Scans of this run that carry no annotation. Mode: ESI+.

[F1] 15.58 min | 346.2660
strong (>30%): 149.0335 346.2637
medium (5-30%): 150.0386 162.0422
weak (<5%): 106.0682 108.0068 109.0137 117.0570 136.0255 148.0258 151.0310 163.0450 164.0392 164.0605 176.0578

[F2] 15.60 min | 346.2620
strong (>30%): 149.0336 346.2638
medium (5-30%): 150.0391 162.0411
weak (<5%): 104.0500 109.0144 117.0618 136.0269 148.0255 151.0300 151.0421 163.0461 164.0379 176.0543 204.0883 268.0649

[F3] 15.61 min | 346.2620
strong (>30%): 149.0333 346.2636
medium (5-30%): 150.0418 162.0415
weak (<5%): 109.0142 117.0612 136.0257 148.0262 151.0321 163.0477 164.0387 164.0560 176.0580 204.0881 211.0068 218.1068 232.1206 268.0701

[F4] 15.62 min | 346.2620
strong (>30%): 149.0339 346.2643
medium (5-30%): 150.0400 162.0409
weak (<5%): 109.0142 117.0639 136.0244 148.0285 151.0291 163.0468 164.0396 176.0590 178.0694 192.0888 204.0928 210.0098 218.1045 268.0691

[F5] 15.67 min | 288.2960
strong (>30%): 70.0679 88.0797 106.0884 288.2974
medium (5-30%): 85.1100 88.0921 102.0975 165.1148 270.2896
weak (<5%): 57.0771 72.0823 95.0940 118.9999 134.0816 160.0871 173.0447 204.0061 272.2962

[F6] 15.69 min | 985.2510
strong (>30%): 985.2505
medium (5-30%): 291.2378 677.4877
weak (<5%): 149.0473 165.1353 222.0979 235.1798 281.0574 292.2450 329.2587 331.2352 343.0182 347.2652 678.4875 679.5061

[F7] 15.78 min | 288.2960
strong (>30%): 70.0676 88.0785 106.0892 288.3000
medium (5-30%): 86.0619 102.0893 102.1004 133.0214 136.1166 177.9924 179.0076 192.9789 205.0184 231.1267 248.9969 250.0096 268.0020 270.2924

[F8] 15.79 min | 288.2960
strong (>30%): 88.0785 106.0900
medium (5-30%): 70.0680 71.0911 85.1030 108.0738 125.0683 166.0985 178.9995 205.0328 247.0477 249.9975 288.2994
weak (<5%): 70.0815 96.0870 106.1231 108.0945 159.0799

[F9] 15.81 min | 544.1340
strong (>30%): 543.1307 544.1311
weak (<5%): 543.1962

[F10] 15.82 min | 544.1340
strong (>30%): 543.1302 544.1312

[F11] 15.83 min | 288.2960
strong (>30%): 88.0801 106.0884 288.2971
medium (5-30%): 70.0681 71.0867 85.1034 86.0670 149.0841 203.0029 205.0202 227.2577 244.2801
weak (<5%): 147.0109 190.0109 190.9772 214.1626 248.9934 249.9916

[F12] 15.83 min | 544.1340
strong (>30%): 543.1309 544.1309

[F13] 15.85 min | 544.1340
strong (>30%): 543.1314 544.1305
weak (<5%): 543.1949

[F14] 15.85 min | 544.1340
strong (>30%): 543.1301 544.1308

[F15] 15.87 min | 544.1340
strong (>30%): 543.1312 544.1313

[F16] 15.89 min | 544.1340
strong (>30%): 543.1302 544.1308

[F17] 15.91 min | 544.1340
strong (>30%): 543.1301 544.1321
weak (<5%): 543.2842

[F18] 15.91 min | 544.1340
strong (>30%): 544.1309
weak (<5%): 503.4235 531.6503

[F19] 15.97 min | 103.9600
strong (>30%): 65.0405 65.0465 67.0546 79.0551 92.0490 92.0578 93.0596

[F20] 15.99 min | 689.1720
strong (>30%): 689.1711
weak (<5%): 689.3947

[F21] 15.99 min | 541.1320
strong (>30%): 541.1308
weak (<5%): 97.0969 131.9943 133.1013 513.4983

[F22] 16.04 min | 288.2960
strong (>30%): 88.0781 106.0901
medium (5-30%): 70.0686 71.0650 89.0826 106.1098 178.9706 192.0149 250.9755 265.0361 270.2776 270.2925
weak (<5%): 128.0638 148.1244 192.9888 206.0254 249.9979 271.2982

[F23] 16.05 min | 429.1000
strong (>30%): 215.0711
medium (5-30%): 73.0533 109.1035 118.9771 132.9913 147.0702 149.0488 149.1216 171.0370 173.0219 207.0381 213.0743 214.0793 216.0739 225.0710 227.0716 261.0692 324.9949

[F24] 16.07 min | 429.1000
strong (>30%): 73.0494 213.0751 215.0746 227.0738
medium (5-30%): 93.0715 125.1382 131.0370 147.0698 149.0521 149.1329 159.0112 160.0290 161.0290 214.0791 216.0726 324.9883 325.9969 341.0245

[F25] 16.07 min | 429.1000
strong (>30%): 215.0747
medium (5-30%): 73.0513 93.0731 147.0697 149.0497 156.9939 159.0128 161.0284 207.0407 213.0781 214.0788 215.0410 216.0759 216.0862 227.0724 324.9935 343.0181
weak (<5%): 341.0179

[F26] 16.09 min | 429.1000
strong (>30%): 213.0769 215.0747
medium (5-30%): 73.0508 118.9806 147.0709 149.0462 157.0132 159.0251 160.0245 161.0259 173.0278 191.0505 207.0378 214.0778 216.0831 225.0712 227.0795 325.9927

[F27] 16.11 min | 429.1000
strong (>30%): 215.0750
medium (5-30%): 73.0509 95.0898 107.0896 145.0070 147.0087 147.0690 149.0450 157.0079 159.0298 160.0234 173.0318 213.0772 214.0794 216.0830 226.0798 227.0788 324.9937

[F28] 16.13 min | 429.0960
strong (>30%): 147.0699 215.0744 227.0737
medium (5-30%): 73.0506 79.0587 91.0645 93.0719 149.0464 149.0676 156.9996 191.0390 213.0782 214.0815 216.0735 226.0805 261.0597 262.0494 324.9931

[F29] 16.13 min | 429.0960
strong (>30%): 215.0747 225.0741
medium (5-30%): 93.0731 107.0892 123.1138 147.0693 149.0568 156.9959 161.0229 173.0276 207.0436 213.0772 214.0793 216.0637 226.0791 227.0743 324.9973 325.9981

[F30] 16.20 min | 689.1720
strong (>30%): 689.1707
weak (<5%): 632.3370

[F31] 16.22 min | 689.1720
strong (>30%): 689.1722
weak (<5%): 616.3036 632.3408 648.3699

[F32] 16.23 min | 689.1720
strong (>30%): 689.1716
weak (<5%): 196.1199 222.0869 343.0234 487.3231 632.3416 633.3392 634.3648 648.3707 650.3698

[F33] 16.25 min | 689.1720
strong (>30%): 689.1724
medium (5-30%): 632.3383 648.3770 650.3724
weak (<5%): 102.1327 148.0755 286.0642 344.0228 381.1618 576.2895 616.3159 616.3610 633.3516 634.3358 634.3625 635.3364 649.3712 651.3715

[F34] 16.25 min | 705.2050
strong (>30%): 705.2028
weak (<5%): 283.0544

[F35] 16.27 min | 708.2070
strong (>30%): 708.2016
medium (5-30%): 418.2588 474.3261 475.3233
weak (<5%): 124.0913 362.1941 481.2786 482.2705 527.2617 530.3851 706.1994

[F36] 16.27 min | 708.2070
strong (>30%): 708.2025
medium (5-30%): 418.2570 474.3192 706.1945
weak (<5%): 124.0910 306.1265 362.1938 475.3281 530.3881 531.3891

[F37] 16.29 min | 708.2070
strong (>30%): 708.2014
medium (5-30%): 474.3219
weak (<5%): 124.0917 362.1941 418.2567 419.2607 475.3282 530.3684 706.1956

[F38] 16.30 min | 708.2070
strong (>30%): 708.2015
medium (5-30%): 418.2573 474.3244
weak (<5%): 362.1936 419.2604 475.3236 481.2585 530.3853 706.2059

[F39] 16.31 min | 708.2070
strong (>30%): 708.2025
medium (5-30%): 474.3194
weak (<5%): 418.2578 419.2606 475.3129 530.3912 706.1987

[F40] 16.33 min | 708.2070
strong (>30%): 708.2017
medium (5-30%): 474.3239
weak (<5%): 362.1947 386.1931 418.2603 527.2637 530.3926 706.1985 706.2321

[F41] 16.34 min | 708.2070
strong (>30%): 708.2026
medium (5-30%): 474.3291
weak (<5%): 124.0920 280.1646 362.2002 418.2521 481.2691 482.2634 493.2672 527.2231 527.2611 706.2002 706.2480

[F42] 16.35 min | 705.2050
strong (>30%): 705.2028
weak (<5%): 704.5127 705.5667 705.5995

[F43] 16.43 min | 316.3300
strong (>30%): 88.0784 106.0901 316.3275
medium (5-30%): 70.0679 83.0834 91.0560 102.0943 214.1275 237.8779 298.3161
weak (<5%): 68.0581 85.1078 86.0603 107.0654 124.0796 209.1470 238.1179 272.2768

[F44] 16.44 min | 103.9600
strong (>30%): 77.0441 79.0582 92.0525 93.0592
medium (5-30%): 77.0361 78.0387

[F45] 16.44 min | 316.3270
strong (>30%): 88.0784 106.0914 316.3279
medium (5-30%): 70.0687 107.0939 237.1165 298.3236 299.3194
weak (<5%): 85.1064 102.0933 130.0887 168.0838 176.8096 193.1119 213.1208 222.1076 249.9084 302.1428

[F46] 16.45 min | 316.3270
strong (>30%): 70.0690 88.0796 106.0896 316.3286
medium (5-30%): 89.0847 102.0968 107.0703 135.0725 298.3182
weak (<5%): 71.0871 83.0901 139.0739 200.1813 255.2872 272.3073 275.1641 299.3106 299.3452

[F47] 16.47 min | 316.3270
strong (>30%): 88.0791 106.0897 316.3275
medium (5-30%): 70.0676 71.0915 102.0946 254.2852 298.3126
weak (<5%): 85.1037 95.0659 103.0970 107.0718 107.1039 218.1155 236.1124 257.1313 261.1204 272.3067

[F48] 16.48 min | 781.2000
strong (>30%): 781.2018
weak (<5%): 613.2875 614.2938 779.4899

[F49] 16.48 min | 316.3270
strong (>30%): 70.0678 88.0784 106.0889 298.3163 316.3261
medium (5-30%): 70.0740 71.0881 85.1031 89.0786 102.0953 272.2985 299.3187
weak (<5%): 57.0785 92.0961 213.1128 225.9542 237.1217 238.1253

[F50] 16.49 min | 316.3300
strong (>30%): 70.0671 88.0783 106.0887 316.3258
medium (5-30%): 71.0893 85.1078 102.0918 254.2938 298.3320 299.3155
weak (<5%): 104.0376 105.0772 111.9184 128.1570 190.1161 200.1370 272.3096 299.3351

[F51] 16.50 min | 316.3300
strong (>30%): 88.0787 106.0887 316.3297
medium (5-30%): 62.0618 70.0682 85.1049 102.0954 213.1212 298.3188
weak (<5%): 107.0918 145.0847 199.1039 203.0957 210.1510 252.2776 275.1386 299.3215 305.1339

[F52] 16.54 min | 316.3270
strong (>30%): 88.0780 106.0887 316.3280
medium (5-30%): 67.0566 70.0693 71.0884 85.1062 102.0947 298.3206 299.3248
weak (<5%): 57.0717 79.0557 103.0975 107.0619 112.1122 161.0741 236.1205 237.1086

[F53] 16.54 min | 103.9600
strong (>30%): 65.0407 78.0394 92.0522 93.0610
medium (5-30%): 67.0440 77.0385 77.0443 80.0516

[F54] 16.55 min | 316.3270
strong (>30%): 88.0781 106.0894 316.3268
medium (5-30%): 70.0679 102.0950 262.1202 273.3070 298.3129 299.3265 310.3519
weak (<5%): 85.0971 93.0681 107.0953 108.0912 187.0934 220.0901 296.3642 305.1269

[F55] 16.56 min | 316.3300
strong (>30%): 88.0794 106.0882 316.3278
medium (5-30%): 70.0674 85.1071 102.0954 103.1040 255.2884 298.3160
weak (<5%): 79.0548 98.9624 109.1075 116.9576 213.1275 237.1236 258.2428 261.1145 298.3031

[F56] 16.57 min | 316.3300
strong (>30%): 88.0783 106.0900 316.3301
medium (5-30%): 70.0676 71.0899 102.0971 103.0975 107.0934 212.1179 298.3146
weak (<5%): 72.0868 72.0929 85.1083 170.0701 213.1221 236.1142 263.1147 272.3066

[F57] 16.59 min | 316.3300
strong (>30%): 88.0792 106.0888 316.3293
medium (5-30%): 70.0678 85.1046 89.0807 102.0958 107.0946 298.3174
weak (<5%): 71.0711 144.0892 182.0897 193.8217 211.1061 237.1103 238.1064 257.1064 314.3288

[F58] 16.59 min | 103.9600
strong (>30%): 65.0403 92.0521 93.0616
medium (5-30%): 66.0524 67.0457 67.0594 77.0439 78.0395 79.0531 82.0701 89.0411 92.0836

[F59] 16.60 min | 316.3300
strong (>30%): 88.0791 106.0900 316.3285
medium (5-30%): 68.0537 70.0669 85.1056 86.0695 102.0834 102.0967 116.0742 272.3061 278.1429 297.3029 298.3208
weak (<5%): 103.0998 192.0730 219.8988 299.3416

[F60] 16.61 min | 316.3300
strong (>30%): 70.0678 88.0779 106.0881 316.3268
medium (5-30%): 72.0915 85.1052 102.0979 103.1001 107.0901 256.2643 272.3004 298.3182
weak (<5%): 95.0883 214.1091 231.1856 254.2005 254.2966 278.1469

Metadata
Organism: Bacillus velezensis and Burkholderia glumae
MS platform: Xevo G2 Q-Tof
Preparation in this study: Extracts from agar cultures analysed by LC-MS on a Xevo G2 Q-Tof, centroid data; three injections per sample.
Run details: treatment: co-culture with B. glumae; setting: interaction zone
Title: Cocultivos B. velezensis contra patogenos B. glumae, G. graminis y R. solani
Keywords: coculture
